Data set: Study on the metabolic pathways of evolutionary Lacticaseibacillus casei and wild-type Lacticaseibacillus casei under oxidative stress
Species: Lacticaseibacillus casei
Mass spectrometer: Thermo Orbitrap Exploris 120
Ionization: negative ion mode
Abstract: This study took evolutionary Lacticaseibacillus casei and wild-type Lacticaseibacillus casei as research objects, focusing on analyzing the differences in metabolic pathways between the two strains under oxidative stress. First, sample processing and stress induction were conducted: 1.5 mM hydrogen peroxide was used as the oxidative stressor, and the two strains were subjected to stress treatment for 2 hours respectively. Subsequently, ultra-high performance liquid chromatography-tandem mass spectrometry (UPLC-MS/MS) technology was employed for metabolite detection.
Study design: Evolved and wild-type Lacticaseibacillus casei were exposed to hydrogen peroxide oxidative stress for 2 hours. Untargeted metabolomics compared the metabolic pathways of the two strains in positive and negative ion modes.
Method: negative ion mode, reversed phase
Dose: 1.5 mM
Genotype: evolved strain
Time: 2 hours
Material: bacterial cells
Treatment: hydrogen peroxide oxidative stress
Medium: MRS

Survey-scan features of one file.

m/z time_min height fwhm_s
556.2374 1.09 9.1e5 8
349.1616 1.09 5.3e5 2
620.1360 1.09 4.1e5 2
302.0999 1.09 4.1e5 3
113.0244 1.10 2.7e6 5
644.2537 1.10 1.4e6 2
346.1618 1.10 1.2e6 2
554.0778 1.10 1.1e6 2
744.8007 1.10 5.2e5 3
325.1519 1.10 4.4e5 3
673.2018 1.10 4.1e5 1
187.1089 1.10 3.4e6 2
350.0758 1.10 1.6e6 2
258.1824 1.10 1.6e6 2
629.2544 1.10 1.3e6 4
472.2038 1.10 1.2e6 2
655.1984 1.10 8.4e5 1
357.1415 1.10 7.7e5 3
374.1564 1.10 7.4e5 2
379.1722 1.10 5.3e5 5
586.1691 1.10 5.3e5 1
442.1582 1.10 4.2e5 6
412.1127 1.11 2.5e6 2
400.1838 1.11 1.8e6 3
329.0925 1.11 1.8e6 2
420.2352 1.11 1.8e6 2
385.1362 1.11 1.7e6 2
585.2880 1.11 1.7e6 1
288.1566 1.11 1.5e6 2
343.1621 1.11 1.3e6 4
355.1621 1.11 1.2e6 2
261.1092 1.11 1.1e6 1
421.1464 1.11 1.0e6 2
513.1952 1.11 9.2e5 3
421.1829 1.11 8.4e5 2
339.0600 1.11 8.0e5 2
73.0293 1.11 7.9e5 2
238.0721 1.11 7.7e5 3
534.2304 1.11 7.6e5 1
386.1681 1.11 7.2e5 2
416.1785 1.11 6.1e5 2
604.1414 1.11 6.0e5 2
292.1318 1.11 4.7e5 2
370.1250 1.11 4.7e5 2
309.1095 1.11 2.7e6 2
274.1409 1.11 2.7e6 2
524.1750 1.11 1.8e6 2
372.1170 1.11 1.6e6 2
353.1563 1.11 1.2e6 2
411.1275 1.11 1.1e6 2
380.0621 1.11 1.0e6 3
330.1137 1.11 6.1e5 2
318.0611 1.12 2.6e6 2
370.1731 1.12 2.6e6 4
426.1630 1.12 1.8e6 2
456.1853 1.12 1.7e6 1
380.0513 1.12 1.7e6 1
412.1839 1.12 1.6e6 3
91.0037 1.12 1.6e6 15
276.0177 1.12 1.5e6 2
115.0037 1.12 1.0e6 3
611.1815 1.12 1.0e6 1
231.1349 1.12 9.7e5 2
375.0256 1.12 9.3e5 3
320.0582 1.12 8.6e5 2
565.1760 1.12 8.4e5 1
260.1252 1.12 7.4e5 3
645.1430 1.12 6.8e5 1
328.0898 1.12 6.3e5 2
585.7138 1.12 6.1e5 2
622.2767 1.12 4.9e5 2
663.1485 1.12 4.8e5 2
270.1459 1.12 4.3e5 3
560.2205 1.12 2.7e6 4
175.0249 1.12 1.9e6 2
639.3219 1.12 1.9e6 2
509.1640 1.12 1.7e6 2
701.2744 1.12 9.1e5 2
596.1708 1.12 8.6e5 1
601.1526 1.12 8.3e5 1
116.0717 1.12 6.4e5 5
843.3130 1.12 5.8e5 1
302.1720 1.12 5.6e5 2
271.0701 1.12 4.4e5 2
441.1738 1.13 3.1e6 2
217.1194 1.13 2.9e6 3
586.1422 1.13 1.7e6 2
648.1360 1.13 1.6e6 2
559.2371 1.13 1.6e6 3
357.1051 1.13 1.5e6 3
630.1316 1.13 1.1e6 2
586.2482 1.13 9.5e5 2
485.2002 1.13 9.4e5 4
447.1372 1.13 7.0e5 3
709.2544 1.13 6.8e5 2
683.2007 1.13 6.1e5 1
744.2994 1.13 5.6e5 4
460.1504 1.13 5.4e5 2
588.1393 1.13 5.2e5 1
724.2661 1.13 5.0e5 1
430.1216 1.13 4.8e5 1
335.0620 1.13 4.7e5 4
83.0251 1.13 4.6e5 1
668.1919 1.13 2.5e6 1
396.1162 1.13 2.0e6 2
571.1312 1.13 1.7e6 2
335.1460 1.13 1.6e6 3
542.2221 1.13 1.1e6 5
493.2516 1.13 1.1e6 2
803.2349 1.13 1.0e6 1
302.0332 1.13 8.4e5 2
818.2462 1.13 8.0e5 1
334.0810 1.13 5.5e5 1
828.3016 1.13 5.5e5 2
573.1285 1.13 5.4e5 1
361.0887 1.13 5.2e5 2
135.0323 1.13 5.1e5 2
653.1810 1.14 2.9e6 1
365.0514 1.14 2.7e6 2
365.0402 1.14 2.0e6 2
633.1247 1.14 2.0e6 2
246.0620 1.14 1.9e6 2
337.0442 1.14 1.5e6 4
415.1107 1.14 1.3e6 2
227.0672 1.14 1.0e6 3
407.0821 1.14 7.6e5 2
360.1411 1.14 5.6e5 3
148.0333 1.14 5.4e5 3
420.1987 1.14 5.2e5 5
345.0936 1.14 5.0e5 2
99.0087 1.14 3.6e6 3
256.0939 1.14 3.4e6 2
257.0280 1.14 1.8e6 2
91.0037 1.14 1.5e6 44
415.1471 1.14 1.2e6 2
273.0729 1.14 1.1e6 3
260.0234 1.14 1.1e6 3
214.9962 1.14 1.0e6 2
115.0401 1.14 8.3e5 33
318.1671 1.14 8.2e5 2
374.1204 1.14 6.9e5 2
142.0510 1.14 6.7e5 3
288.9652 1.14 5.4e5 2
273.0018 1.14 4.5e5 2
317.0991 1.14 1.6e6 3
187.0248 1.14 1.4e6 4
372.1045 1.14 1.1e6 3
174.0772 1.14 7.9e5 3
958.3764 1.14 7.2e5 2
512.2112 1.14 6.8e5 1
297.0829 1.14 5.8e5 2
228.0515 1.14 5.7e5 2
345.1778 1.15 2.1e6 2
218.0670 1.15 1.7e6 4
467.1533 1.15 1.5e6 2
88.0404 1.15 9.9e5 2
216.9441 1.15 7.2e5 3
345.1414 1.15 5.7e5 6
460.1688 1.15 4.6e5 4
235.0725 1.15 2.0e6 2
780.2848 1.15 1.0e6 2
315.1676 1.15 9.8e5 3
453.2102 1.15 8.4e5 3
297.0494 1.15 6.6e5 2
310.1145 1.15 4.3e5 3
283.0692 1.15 4.3e5 2
252.1467 1.16 1.5e6 2
524.2468 1.16 8.4e5 2
403.1295 1.16 8.2e5 3
390.1061 1.16 2.0e6 3
103.0400 1.16 9.8e5 3
680.3489 1.16 9.7e5 3
213.0882 1.16 8.3e5 3
538.2615 1.16 8.1e5 2
526.2997 1.16 7.9e5 3
315.2037 1.16 6.7e5 2
362.1465 1.16 6.1e5 3
537.2779 1.16 5.3e5 2
601.2107 1.16 5.2e5 3
460.2047 1.16 4.7e5 4
298.1523 1.16 4.7e5 3
214.1085 1.16 4.6e5 3
492.2200 1.17 3.3e6 2
390.1175 1.17 3.1e6 3
113.0244 1.17 2.3e6 1
472.2039 1.17 2.0e6 3
685.2794 1.17 1.4e6 5
407.1672 1.17 7.7e5 3
639.2049 1.17 6.0e5 3
530.2356 1.17 6.0e5 2
594.2990 1.17 4.9e5 2
607.2688 1.17 4.1e5 2
551.2933 1.17 4.1e5 2
330.1136 1.17 1.8e6 3
232.1191 1.17 9.2e5 4
421.1827 1.17 9.0e5 3
616.2461 1.17 7.3e5 3
399.1521 1.17 7.0e5 2
191.0563 1.17 5.9e5 3
649.7431 1.17 5.3e5 3
470.1883 1.17 5.1e5 3
237.0881 1.18 2.9e6 3
258.1460 1.18 2.4e6 3
330.1312 1.18 1.1e6 3
392.0649 1.18 9.6e5 3
379.1357 1.18 9.4e5 3
228.0989 1.18 8.6e5 3
746.3584 1.18 7.1e5 2
286.1045 1.18 6.8e5 3
274.1302 1.18 6.6e5 3
160.0616 1.18 6.5e5 2
216.0878 1.18 5.0e5 3
125.0245 1.18 4.5e5 6
244.1191 1.18 1.5e6 3
454.1930 1.18 1.5e6 5
298.0699 1.18 1.4e6 4
190.0722 1.18 1.1e6 2
552.2772 1.18 1.1e6 2
300.1202 1.18 1.1e6 3
217.0465 1.18 7.0e5 2
384.1887 1.18 5.3e5 3
303.0834 1.18 4.6e5 3
473.2065 1.18 4.3e5 3
288.1202 1.19 9.9e5 4
355.1357 1.19 9.9e5 2
245.0780 1.19 7.9e5 3
699.2956 1.19 7.8e5 4
712.2909 1.19 6.4e5 3
391.1652 1.19 6.4e5 3
279.0388 1.19 5.2e5 2
316.1155 1.19 5.2e5 3
262.1297 1.19 5.0e5 3
191.0344 1.19 4.8e5 5
172.0980 1.19 4.4e5 3
113.0244 1.19 2.5e6 13
358.1254 1.19 2.0e6 2
308.0988 1.19 1.7e6 3
361.1067 1.19 1.7e6 3
346.1618 1.19 1.6e6 3
195.0510 1.19 1.2e6 3
200.0565 1.19 1.1e6 3
165.0405 1.19 8.3e5 3
188.0566 1.19 7.8e5 3
491.1938 1.19 7.7e5 2
310.1508 1.19 7.1e5 2
131.0908 1.19 7.1e5 4
100.0040 1.19 6.9e5 4
382.1358 1.19 6.3e5 4
477.1534 1.19 5.9e5 3
471.2211 1.19 5.6e5 3
406.1044 1.19 5.1e5 3
197.0568 1.19 4.9e5 2
338.1834 1.19 4.8e5 2
360.0987 1.19 4.4e5 3
306.1195 1.19 4.1e5 3
144.0303 1.20 2.5e6 3
375.0258 1.20 1.0e6 4
284.0256 1.20 9.8e5 4
265.9888 1.20 8.7e5 4
437.1781 1.20 7.8e5 2
324.0940 1.20 6.1e5 2
414.1995 1.20 6.4e5 3
294.1202 1.20 5.4e5 3
543.2054 1.21 1.1e6 3
346.1255 1.21 4.5e5 3
387.1884 1.21 1.6e6 3
225.0170 1.21 1.4e6 3
485.2366 1.21 1.4e6 3
327.1310 1.22 1.1e6 3
299.1150 1.22 6.2e5 3
304.1515 1.22 1.8e6 4
99.0452 1.22 5.5e5 2
611.2435 1.22 8.3e5 3
623.3274 1.22 5.5e5 3
344.0986 1.22 5.1e5 6
597.2642 1.23 7.6e5 5
230.1147 1.24 1.9e6 3
203.1038 1.24 8.4e5 3
201.0882 1.24 1.2e6 3
318.1308 1.24 7.7e5 3
235.0725 1.25 2.8e6 2
129.0557 1.25 1.2e6 2
331.1623 1.25 9.5e5 6
228.0990 1.25 8.9e5 3
251.0785 1.25 1.0e6 3
268.0941 1.25 7.0e5 3
415.1475 1.26 1.0e6 4
381.1888 1.26 8.2e5 3
613.2591 1.26 1.3e6 4
582.2165 1.26 4.2e5 9
393.1879 1.27 6.1e5 4
288.1566 1.27 1.5e6 3
443.1422 1.27 5.4e5 3
571.2372 1.28 2.6e6 4
346.1619 1.28 7.3e5 3
514.1793 1.28 6.8e5 6
944.4079 1.28 5.6e5 4
144.0667 1.28 1.7e6 3
540.2425 1.28 1.1e6 6
345.1780 1.28 1.0e6 3
210.0885 1.28 8.2e5 5
385.1365 1.28 7.3e5 3
343.2349 1.28 7.1e5 3
71.0138 1.29 1.4e6 4
485.2005 1.29 1.2e6 7
260.1254 1.29 7.6e5 3
327.0770 1.29 6.8e5 3
289.9368 1.29 4.7e5 18
182.0460 1.29 1.5e6 3
765.3908 1.29 1.5e6 6
318.1671 1.29 9.7e5 3
631.2043 1.29 1.7e6 5
262.1298 1.29 4.7e5 5
222.0078 1.29 4.4e5 6
247.0395 1.30 1.6e6 7
483.2210 1.30 1.5e6 6
421.1828 1.30 1.0e6 4
369.1416 1.30 3.6e6 4
330.1672 1.30 3.3e6 3
566.2583 1.30 1.9e6 7
244.1304 1.30 1.6e6 4
272.1617 1.30 1.6e6 3
129.0557 1.30 1.3e6 4
329.1832 1.30 7.9e5 3
308.1384 1.30 6.2e5 2
188.0566 1.31 1.5e6 3
170.0460 1.31 8.3e5 3
430.1943 1.31 6.0e5 3
270.1096 1.31 1.2e6 3
258.1461 1.31 5.8e5 4
367.1722 1.32 9.2e5 3
200.0566 1.32 4.7e5 4
253.0930 1.32 4.5e5 3
556.2377 1.32 2.1e6 5
364.1628 1.32 4.7e5 3
173.0569 1.32 4.2e5 3
449.1892 1.32 4.1e5 3
316.1516 1.33 1.2e6 4
274.1410 1.33 2.5e6 4
71.0138 1.33 1.2e6 2
942.3446 1.33 4.9e5 6
111.0088 1.34 1.8e6 2
288.1222 1.34 7.4e5 4
300.1202 1.34 6.7e5 3
852.3976 1.34 6.1e5 6
325.1076 1.34 1.6e6 8
298.1522 1.34 1.2e6 3
205.0355 1.35 3.2e6 4
71.0138 1.35 1.4e6 3
98.0248 1.35 1.1e6 5
160.0252 1.35 9.6e5 4
129.0194 1.35 1.4e6 9
267.0655 1.35 7.5e5 3
352.1151 1.35 6.8e5 3
188.9493 1.35 4.6e5 45
88.9881 1.36 3.4e6 7
184.0616 1.36 5.6e5 4
304.1515 1.37 2.2e6 3
359.1572 1.37 1.2e6 4
767.3692 1.37 8.3e5 5
387.2248 1.37 7.0e5 3
611.2435 1.37 5.9e5 4
315.2038 1.37 4.3e5 3
524.2478 1.37 6.0e5 5
384.1525 1.37 4.2e5 4
559.2377 1.37 4.1e5 4
870.3604 1.37 8.9e5 7
355.1986 1.37 8.2e5 4
278.1148 1.37 6.5e5 3
643.2336 1.38 7.7e5 6
428.1788 1.38 8.9e5 5
318.1573 1.38 5.5e5 3
528.2427 1.39 1.0e6 5
461.1891 1.39 5.6e5 3
119.0350 1.40 1.4e6 2
332.1465 1.40 5.4e5 7
351.1439 1.40 5.1e5 3
204.0878 1.40 4.7e5 3
71.0138 1.41 1.2e6 2
201.1246 1.41 8.9e5 3
438.2109 1.41 1.0e6 6
346.1619 1.41 6.8e5 3
357.1416 1.42 2.3e6 4
257.0780 1.42 5.3e5 4
302.1360 1.42 2.0e6 3
119.0350 1.42 1.5e6 2
283.0686 1.43 3.2e6 4
393.1184 1.43 4.9e5 4
628.2587 1.43 2.0e6 7
598.2482 1.43 1.8e6 7
142.0510 1.43 1.3e6 4
431.1786 1.43 4.6e5 4
421.1830 1.44 9.5e5 4
324.1203 1.44 5.9e5 3
363.1774 1.44 5.7e5 4
267.0988 1.44 1.2e6 3
327.1312 1.44 1.7e6 4
288.1566 1.44 5.6e5 3
441.2106 1.45 7.5e5 5
345.1780 1.45 5.6e5 4
